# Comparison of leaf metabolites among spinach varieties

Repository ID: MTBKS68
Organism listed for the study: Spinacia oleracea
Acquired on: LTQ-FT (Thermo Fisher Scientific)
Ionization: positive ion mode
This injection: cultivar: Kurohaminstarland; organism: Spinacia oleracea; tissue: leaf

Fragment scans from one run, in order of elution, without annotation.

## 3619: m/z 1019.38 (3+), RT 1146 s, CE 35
m/z	1004.88	1002.33	975.85	970.07	999.02	1346.04	966.57	940.25	989.05	934.36	971.15	995.04	964.42	1409.60	1345.12	983.20	965.35	958.27	1463.47	1337.15	1328.02	959.45	993.16	1398.74	1447.99	928.97	960.34	1262.91
rel_int	10000	8882	8252	7578	5298	4016	3816	3279	3005	2803	2744	2690	2549	2500	2482	2284	2235	2197	2112	1943	1654	1649	1553	1515	1510	1471	1442	1425

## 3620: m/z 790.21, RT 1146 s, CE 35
m/z	333.06	318.10	656.97	495.05	465.10	626.97	375.05
rel_int	10000	1348	1307	931	521	519	458

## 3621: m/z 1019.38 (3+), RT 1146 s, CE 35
m/z	1001.75	975.47	1004.21	1345.16	969.52	1336.34	939.74	998.48	970.40	994.31	995.33	920.70	982.73	981.42	959.68	934.16	1398.38	1454.08	963.68	1462.70	1389.05	985.30	897.15	1328.18	1438.27	1254.36	1392.20	958.67
rel_int	10000	8105	6987	5454	5015	4724	4509	4395	3679	3359	3259	3005	2849	2832	2671	2578	2499	2429	2357	2202	2129	2069	2012	1970	1967	1941	1871	1780

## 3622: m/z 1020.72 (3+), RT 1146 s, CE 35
m/z	976.33	1005.25	970.56	964.54	1002.87	999.41	989.62	966.88	940.62	1345.90	1346.72	971.39	1002.23	995.46	1463.74	965.58	934.81	982.58	996.70	961.07	959.79	1448.37	1455.37	983.83	1337.29	1263.73	955.59	921.39
rel_int	10000	9463	9233	8062	7520	7383	4839	4636	4268	4226	4197	3743	3679	3650	3623	3550	3354	3149	2681	2593	2164	2008	1835	1825	1816	1779	1711	1659

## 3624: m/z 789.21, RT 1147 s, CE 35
m/z	333.17	465.14	318.09	656.82	626.99	375.19	494.98	477.17
rel_int	10000	1572	1490	1288	1000	893	840	518

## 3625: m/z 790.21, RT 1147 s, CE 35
m/z	333.08	656.80	318.11	494.99
rel_int	10000	1063	943	613

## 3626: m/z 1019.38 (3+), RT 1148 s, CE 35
m/z	975.90	1004.83	1002.63	965.66	1346.04	940.39	998.76	970.30	988.87	1001.85	994.86	981.99	960.76	1345.29	954.33	1463.53	1336.59	969.57	1337.60	999.47	982.94	920.65	957.46	995.83	959.76	1448.02	1446.05	958.67
rel_int	10000	7490	6602	5039	4468	3953	2883	2822	2676	2445	2341	2224	2123	2050	1959	1871	1858	1849	1833	1816	1772	1747	1699	1630	1595	1552	1517	1400

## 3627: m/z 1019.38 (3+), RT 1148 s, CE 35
m/z	975.51	1004.40	1001.79	998.36	969.61	994.55	1344.92	939.76	966.24	956.87	963.65	1002.46	992.73	930.27	970.54	1336.46	1447.22	1398.18	920.84	964.42	911.83	980.07	1453.94	1471.97	1462.46	1471.17	988.72	947.16
rel_int	10000	9067	7168	6489	6475	6201	5728	4077	3625	2996	2908	2661	2637	2350	2330	2247	2209	2164	2045	2021	1953	1931	1866	1779	1741	1732	1711	1687

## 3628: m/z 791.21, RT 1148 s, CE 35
m/z	333.17	765.79	776.36	624.05	334.12	467.17	335.20	629.00	658.76	700.38	762.13	609.35	639.00	634.05	319.65	376.93	773.18	318.16	465.19	375.29	496.12	462.12	753.46	496.97	759.73	731.35	518.10	555.70
rel_int	10000	6201	5122	4392	4358	3657	3145	2742	2322	2285	1978	1650	1643	1505	1395	1318	1279	1246	1118	1084	998	972	919	873	873	869	861	851

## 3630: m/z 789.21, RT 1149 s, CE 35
m/z	333.09	465.14	375.20	318.06	656.93	627.12	495.14	477.15
rel_int	10000	2656	2070	1963	1525	1163	1158	667

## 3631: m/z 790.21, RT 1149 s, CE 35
m/z	333.04	656.82	465.06	318.13	375.06	626.97	495.06	334.00
rel_int	10000	1505	1416	1395	1176	1078	1061	854

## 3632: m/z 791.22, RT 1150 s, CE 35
m/z	333.15	334.16	658.84	624.10	335.19	765.75	465.04	628.46	629.22	690.18	319.18	747.22	712.27	318.11	500.08	734.91	769.82	467.09	494.93	627.23	497.20	478.20	717.68	466.14	766.96	758.10	374.85	487.59
rel_int	10000	3784	3464	2759	2329	2189	1772	1630	1470	1414	1368	1153	1147	1113	1065	1049	1022	952	912	904	833	822	789	679	676	650	548	533

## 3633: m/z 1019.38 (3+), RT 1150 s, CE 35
m/z	975.74	1004.66	1345.67	970.26	1002.14	998.81	939.96	960.69	964.10	1002.79	995.12	969.52	964.96	1262.89	965.93	934.26	959.66	985.31	999.70	1001.37	963.08	1463.13	955.11	989.42	1438.85	1445.78	1344.65	966.81
rel_int	10000	6436	5073	5000	4807	4641	4324	4048	3657	3132	2979	2810	2410	2378	2278	2130	2010	1953	1877	1785	1715	1638	1576	1566	1547	1522	1506	1477

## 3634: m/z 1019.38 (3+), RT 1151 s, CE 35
m/z	1001.89	969.64	975.38	1004.08	964.12	998.63	939.86	1345.18	994.33	997.97	966.07	964.99	1446.94	988.69	963.21	1004.71	928.10	958.68	1336.37	957.68	981.41	992.67	995.06	1000.83	930.35	920.72	960.61	1400.21
rel_int	10000	6885	6416	6250	4561	4368	4275	3599	3472	2896	2827	2812	2477	2378	2224	1980	1951	1879	1820	1752	1713	1677	1616	1510	1500	1479	1447	1418

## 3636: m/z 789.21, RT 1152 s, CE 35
m/z	333.10	317.95	495.08	656.92	465.17	375.18	627.07
rel_int	10000	1604	1091	1076	830	809	745

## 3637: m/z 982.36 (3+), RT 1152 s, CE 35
m/z	965.23	1289.78	957.66	946.01	951.87	897.16	938.95	940.25	1281.31	902.99	942.60	916.56	961.46	964.59	1334.22	955.70	920.57	959.51	918.40	944.92	937.88	948.05	967.42	1392.04	962.17	895.74	1343.16	1400.51
rel_int	10000	9058	8882	7334	6587	5254	5039	4934	4041	3960	3955	3855	3611	3469	3245	3240	3079	3030	2979	2869	2859	2856	2764	2688	2590	2581	2573	2472

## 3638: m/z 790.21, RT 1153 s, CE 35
m/z	334.24	333.39	332.67	628.28	465.27	317.96	376.02	319.13	375.21	466.15	403.08	495.42	573.20	772.06	546.98	496.26	613.49	448.07	751.16	706.95	434.11	627.27	542.31	754.53	258.42	758.93	740.03	609.53
rel_int	10000	5337	4382	4011	3396	2883	2883	2620	2456	2358	2168	2081	1804	1694	1399	1243	1214	1167	1082	960	934	895	779	707	682	674	673	608

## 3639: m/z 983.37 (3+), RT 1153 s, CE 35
m/z	958.26	965.78	952.21	968.27	962.20	903.42	946.53	1281.67	1290.08	1410.26	960.14	897.59	959.13	933.58	953.09	945.19	940.32	967.42	1290.95	1273.56	1393.00	971.40	928.04	939.21	1335.06	965.13	1392.37	935.61
rel_int	10000	9141	8872	7798	6621	6465	6201	4175	4116	3621	3022	2839	2554	2507	2354	2190	2189	2158	2146	2129	2019	1929	1854	1835	1819	1803	1786	1732

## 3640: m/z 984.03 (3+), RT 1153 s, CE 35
m/z	966.15	958.49	952.74	968.56	962.59	903.90	947.14	1290.77	965.55	946.42	1282.15	898.09	943.50	1291.52	1393.12	959.94	934.20	928.97	956.81	923.04	1410.69	941.18	949.25	937.63	939.88	1355.33	952.01	971.68
rel_int	10000	8809	6602	6123	5322	5039	3801	3645	3342	2737	2537	2388	2366	2357	2338	1887	1803	1733	1729	1676	1650	1552	1434	1331	1320	1304	1298	1204

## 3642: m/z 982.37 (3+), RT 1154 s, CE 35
m/z	964.93	902.99	951.88	967.41	945.98	1281.43	1289.75	961.88	955.88	957.70	959.17	933.75	897.17	891.40	1391.41	965.85	948.26	1280.54	1342.95	961.19	927.83	1272.06	1399.98	953.11	944.79	968.15	940.10	916.58
rel_int	10000	4438	4380	3926	3748	3162	3071	2969	2944	2314	2273	2188	1661	1643	1584	1482	1442	1434	1426	1425	1351	1346	1278	1129	1093	1003	943	942

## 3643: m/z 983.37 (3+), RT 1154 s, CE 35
m/z	965.68	952.43	958.13	967.80	946.52	903.54	1290.61	1281.51	962.00	897.51	942.98	959.26	1392.76	960.02	928.81	1272.79	948.76	922.85	1384.22	962.76	1410.58	1409.84	1401.11	939.96	891.74	945.19	1354.66	953.49
rel_int	10000	7588	7495	5396	4326	3721	3704	2825	2798	2734	2312	2312	2150	1852	1812	1674	1661	1561	1544	1484	1416	1411	1353	1295	1292	1283	1250	1113

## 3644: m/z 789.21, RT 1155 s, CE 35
m/z	333.06	318.05	375.08	464.99	627.10	495.11	656.96	771.14	494.45	573.23
rel_int	10000	1787	1299	1186	1053	1020	903	467	451	436

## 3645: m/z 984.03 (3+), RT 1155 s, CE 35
m/z	966.06	958.62	952.82	962.79	968.49	1291.57	904.05	946.80	1282.99	1282.22	929.28	898.22	1411.00	943.53	1290.79	934.05	1384.86	1402.02	939.81	953.71	949.55	892.25	1355.69	947.46	1393.50	960.32	954.53	923.06
rel_int	10000	7241	6753	5840	5244	4055	3982	3801	2432	2408	2250	2163	2133	1954	1816	1661	1469	1410	1406	1372	1327	1311	1306	1282	1282	1239	1161	1141

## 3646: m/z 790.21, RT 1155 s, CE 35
m/z	573.37	777.57	737.62	765.85	773.42	741.60	761.47	369.61	496.38	529.32	715.69	618.31	736.39	609.34	334.30	772.38	613.80	482.24	730.95	474.69	533.46	387.30	288.18	746.03	263.21	545.34	333.16	687.17
rel_int	10000	5859	4390	4080	2979	2507	2102	1929	1848	1581	1523	1498	1477	1458	1432	1429	1331	1322	1249	1249	1247	1074	957	956	953	919	846	811

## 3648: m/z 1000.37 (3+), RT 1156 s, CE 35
m/z	983.30	985.41	969.77	979.76	975.71	1317.02	920.86	982.33	964.16	940.48	966.18	946.36	963.52	951.29	956.79	973.95	915.09	1410.04	1308.18	970.52	960.50	976.73	952.24	1316.09	1380.86	1347.16	913.40	1330.92
rel_int	10000	9619	9038	8018	7393	5854	4604	4456	4407	4324	4285	4233	3999	3989	2930	2661	2418	2400	2395	2313	2297	2249	2104	2061	2041	1934	1924	1862

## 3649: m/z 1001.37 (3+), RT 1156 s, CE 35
m/z	976.12	970.36	986.09	1317.65	964.55	961.13	980.26	940.98	921.24	966.82	952.15	1419.65	984.12	983.44	946.81	974.23	957.42	963.50	958.66	955.33	1300.14	982.83	1379.67	915.55	923.40	1308.52	962.65	1263.16
rel_int	10000	9727	7397	5283	5132	4668	4126	3547	3513	3386	3293	2876	2571	2351	2334	2238	1871	1844	1770	1720	1653	1394	1327	1315	1294	1274	1169	1164

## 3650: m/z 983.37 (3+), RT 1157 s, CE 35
m/z	965.51	957.89	962.00	951.99	967.41	964.85	902.91	1289.91	945.65	946.47	928.18	1281.21	968.09	1290.59	903.60	953.28	1400.73	922.54	959.03	897.81	948.22	896.88	970.96	1353.89	1392.33	933.34	944.54	1409.61
rel_int	10000	6133	4805	4724	4370	2939	2844	2588	2417	2313	2260	2208	1948	1864	1791	1783	1776	1584	1528	1515	1511	1499	1460	1365	1332	1272	1222	1196

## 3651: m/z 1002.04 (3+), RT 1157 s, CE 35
m/z	976.52	970.70	986.54	964.91	983.79	921.74	980.35	984.41	961.30	1318.04	981.09	946.49	1309.31	957.78	966.89	947.30	985.87	952.04	1420.49	967.61	1318.66	941.45	1419.86	1411.84	974.90	989.54	977.76	952.90
rel_int	10000	8906	6631	5190	4548	3459	3215	2739	2649	2457	2153	2076	1846	1721	1721	1681	1611	1582	1545	1433	1370	1333	1218	1190	1171	1147	1066	1058

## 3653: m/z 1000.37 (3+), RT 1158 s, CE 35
m/z	969.95	975.82	964.04	921.01	983.23	985.43	980.19	1317.20	1308.04	986.10	1316.34	960.80	946.07	951.57	979.53	915.15	971.27	981.51	1370.13	1410.25	952.46	962.84	940.05	1381.59	1418.53	916.96	966.58	958.59
rel_int	10000	10000	5640	4990	4180	4131	3992	3777	3369	3174	3005	2947	1882	1864	1792	1664	1556	1449	1422	1411	1384	1368	1332	1317	1152	1140	1132	1132

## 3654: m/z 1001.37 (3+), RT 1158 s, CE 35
m/z	986.12	970.35	976.20	983.60	964.52	980.15	921.39	966.74	1317.50	977.17	946.65	915.65	961.08	952.16	940.74	1419.41	958.57	963.17	1307.95	955.33	1318.14	1444.79	974.12	1335.73	896.61	1235.11	1382.18	971.67
rel_int	10000	9248	7554	6714	6211	4985	4700	4502	3718	3088	3037	2864	2788	2654	2620	2532	2402	2321	2068	2063	1971	1775	1761	1750	1703	1636	1517	1511

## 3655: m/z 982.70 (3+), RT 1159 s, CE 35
m/z	964.73	1289.64	967.48	951.81	957.37	966.86	960.98	902.71	961.81	896.61	1288.88	958.43	1391.07	932.94	963.81	951.06	944.67	927.84	945.79	1281.13	921.88	891.14	936.47	942.00	965.49	1354.24	955.69	970.21
rel_int	10000	8975	8398	6572	6562	6045	5371	5137	5078	4966	4685	4250	4182	3257	3118	2969	2966	2915	2805	2791	2725	2477	2433	2429	2366	2361	2269	2188

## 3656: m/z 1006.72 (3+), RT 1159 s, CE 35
m/z	927.22	851.93	1299.69	997.22	991.60	950.46	943.37	1419.59	1371.64	753.23	933.81	668.96	989.26	836.13	940.32	1270.59	1970.35	1664.43	434.06	1317.17	971.46	507.45	734.68	661.17	963.08
rel_int	10000	8623	6060	5488	4714	4604	4463	4055	3542	3225	2632	2435	2305	2212	2151	1757	1658	1472	1429	1287	1189	1187	1008	962	591

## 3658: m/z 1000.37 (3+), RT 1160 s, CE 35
m/z	969.95	983.31	985.39	975.82	979.94	1317.19	915.20	1316.40	920.94	963.83	1372.10	1308.46	951.33	946.07	1410.80	937.98	946.75	896.25	890.38	977.71	1346.99	962.92	929.02	1335.01	1168.40	940.49	957.44	952.61
rel_int	10000	7632	7222	6436	3513	3269	3035	2644	2610	2590	1996	1899	1858	1791	1742	1665	1614	1594	1587	1555	1489	1476	1465	1437	1405	1403	1398	1381

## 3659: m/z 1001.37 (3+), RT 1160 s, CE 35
m/z	976.17	986.03	970.30	983.65	1317.32	921.44	964.51	915.57	946.67	979.93	952.11	966.65	935.10	1419.43	1318.07	953.23	957.21	910.08	980.69	963.80	912.41	951.29	902.49	941.05	1410.75	985.38	977.14	1299.70
rel_int	10000	9233	7866	7017	4656	4062	3250	3218	3135	2791	2744	2725	1968	1847	1805	1710	1704	1653	1561	1415	1409	1316	1246	1235	1210	1171	1147	1143

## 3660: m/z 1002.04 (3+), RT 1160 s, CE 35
m/z	976.61	970.77	986.35	980.64	984.37	964.93	1318.17	921.77	967.23	983.67	915.88	946.74	978.22	1420.49	961.74	958.69	964.00	961.05	1309.35	941.02	914.99	902.83	957.81	1411.16	952.78	947.36	897.08	1419.71
rel_int	10000	9551	7974	5713	5420	5312	5078	3921	2634	2325	2002	1914	1771	1522	1476	1453	1432	1288	1281	1273	1243	1231	1227	1192	1189	1144	1120	1064

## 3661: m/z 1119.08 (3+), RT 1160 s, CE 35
m/z	1075.81	518.75	1480.47	1900.62	1365.63	1561.98	1338.92	822.49	1069.60	1053.08	1635.35	532.27	629.83	1438.48	1616.40	645.48	987.94
rel_int	10000	3506	2568	2281	2075	2037	1957	1833	1561	1399	1277	1267	1219	1050	712	618	614

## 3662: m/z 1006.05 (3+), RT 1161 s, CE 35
m/z	896.04	1379.71	1304.78	1309.43	733.16	874.08	975.25	971.63	990.43	904.00	913.40	586.85	916.63	609.64	931.27	1225.11	922.61	1149.20	866.05	980.80	958.66	785.06	976.37	988.09	687.00	952.73	1468.72	1303.35
rel_int	10000	6260	6167	5684	5464	4731	4414	4226	4211	4163	3833	3501	3201	2644	2295	2272	2268	2181	2175	2087	2057	2046	2041	1780	1714	1693	1376	1333

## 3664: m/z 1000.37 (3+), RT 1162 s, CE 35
m/z	985.69	983.27	975.74	969.82	964.13	915.15	979.40	980.21	940.07	1279.59	952.20	1418.86	920.98	934.24	1316.90	973.93	908.99	1316.18	1317.58	896.27	957.79	962.76	891.48	1410.30	942.36	892.29	966.19	926.71
rel_int	10000	8428	7295	4390	4346	3352	3303	3035	2778	2517	2303	2246	2211	2156	2115	1658	1652	1642	1614	1473	1461	1346	1337	1332	1218	1192	1176	1176

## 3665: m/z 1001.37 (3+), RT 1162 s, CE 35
m/z	976.23	970.35	980.43	983.40	985.89	1317.54	921.26	946.85	964.70	963.98	966.88	960.77	984.14	962.92	915.62	1308.62	1419.35	1410.84	955.30	941.26	1381.56	986.54	952.58	935.57	957.74	940.27	975.59	934.95
rel_int	10000	9800	7925	7031	6968	5679	5005	3840	3721	3169	3027	2883	2607	2595	2544	2484	2140	2091	2053	1769	1736	1686	1603	1556	1405	1296	1270	1220

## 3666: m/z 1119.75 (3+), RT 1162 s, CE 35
m/z	1097.26	922.13	840.96	1339.27	1082.49	868.23	467.97
rel_int	10000	9243	5879	4387	3218	3108	1146

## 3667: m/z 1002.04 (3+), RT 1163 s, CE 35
m/z	976.63	970.77	986.39	984.20	964.99	1318.42	980.40	921.81	981.25	961.54	952.46	967.18	916.01	983.54	1419.86	1309.16	1420.54	941.12	946.64	963.38	958.71	977.78	947.36	1382.17	964.28	941.88	974.54	989.70
rel_int	10000	8345	7896	6543	4307	4243	3784	2419	1886	1880	1863	1721	1615	1583	1550	1521	1484	1475	1425	1412	1371	1333	1194	1152	1152	1143	1112	1066

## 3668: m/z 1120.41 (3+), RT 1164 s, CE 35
m/z	726.14	1107.68	1043.10	812.11	525.30	1102.31	730.78	768.02	1090.36
rel_int	10000	7876	3469	3342	2593	1504	978	797	547

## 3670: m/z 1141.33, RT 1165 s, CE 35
m/z	1082.50	1083.56	1122.59	1123.58	1011.58
rel_int	10000	4326	3022	1816	534

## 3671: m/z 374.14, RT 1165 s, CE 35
m/z	195.20	356.44	355.60	164.18	338.83	284.05	314.28	177.23	182.16	342.22	364.83	276.89	179.08
rel_int	10000	7852	1273	1230	1195	1119	895	764	604	603	582	447	424

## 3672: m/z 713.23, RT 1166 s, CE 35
m/z	654.94	507.24	585.92	540.17	695.46	622.93	480.60	537.19	539.27	486.30	612.41	551.08	464.52	566.09	342.25	447.05	598.21	648.70	674.07	375.55	519.22	371.26	524.97	647.73	663.83	561.33	407.16	583.18
rel_int	10000	8062	7280	7271	7256	6411	5840	5420	5244	4973	4946	4292	3057	2805	2793	2480	2477	2400	2349	2184	1986	1985	1890	1823	1610	1443	1235	1229

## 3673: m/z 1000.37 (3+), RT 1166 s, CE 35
m/z	975.61	969.69	979.90	985.36	964.07	1316.93	983.17	977.19	951.54	963.31	915.11	966.40	920.88	946.20	1418.62	1316.01	896.00	947.39	956.87	970.35	958.38	940.43	920.27	988.56	877.84	955.49	939.66	960.45
rel_int	10000	8975	8691	8154	5244	4966	4211	4124	3926	3848	3264	3262	2605	2463	2317	2146	2063	2047	2010	1975	1952	1875	1855	1766	1754	1753	1740	1617

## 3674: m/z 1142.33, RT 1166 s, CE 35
m/z	1083.47	1123.53	1084.60
rel_int	10000	3625	2822

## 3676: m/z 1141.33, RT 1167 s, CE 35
m/z	1082.57	1083.61	1122.56	1123.66	1081.57	1011.62
rel_int	10000	3904	3728	2004	790	594

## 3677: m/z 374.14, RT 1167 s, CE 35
m/z	195.17	356.08	356.91	177.10	338.94	325.82	338.03	194.53	360.15	354.94	161.18
rel_int	10000	5244	2092	2091	697	637	578	567	561	540	459

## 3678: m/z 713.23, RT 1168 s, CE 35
m/z	695.17	647.02	653.87	664.32	676.82	551.19	301.46	527.15	465.20	683.24	697.46	384.77	447.20	704.49	558.14	593.47	669.51	579.34	536.39	600.58	203.14	430.05	313.26	504.94	374.24	678.31	476.27	486.17
rel_int	10000	6226	6030	5107	4319	3442	2961	2915	2822	2532	2301	2035	1790	1600	1454	1415	1379	1188	1152	1129	1109	1043	1033	1019	888	886	799	763

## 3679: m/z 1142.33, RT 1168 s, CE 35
m/z	1083.55	1123.68	1084.66	1082.64	1124.71	1113.70	1013.68
rel_int	10000	5132	3513	2448	1284	515	496
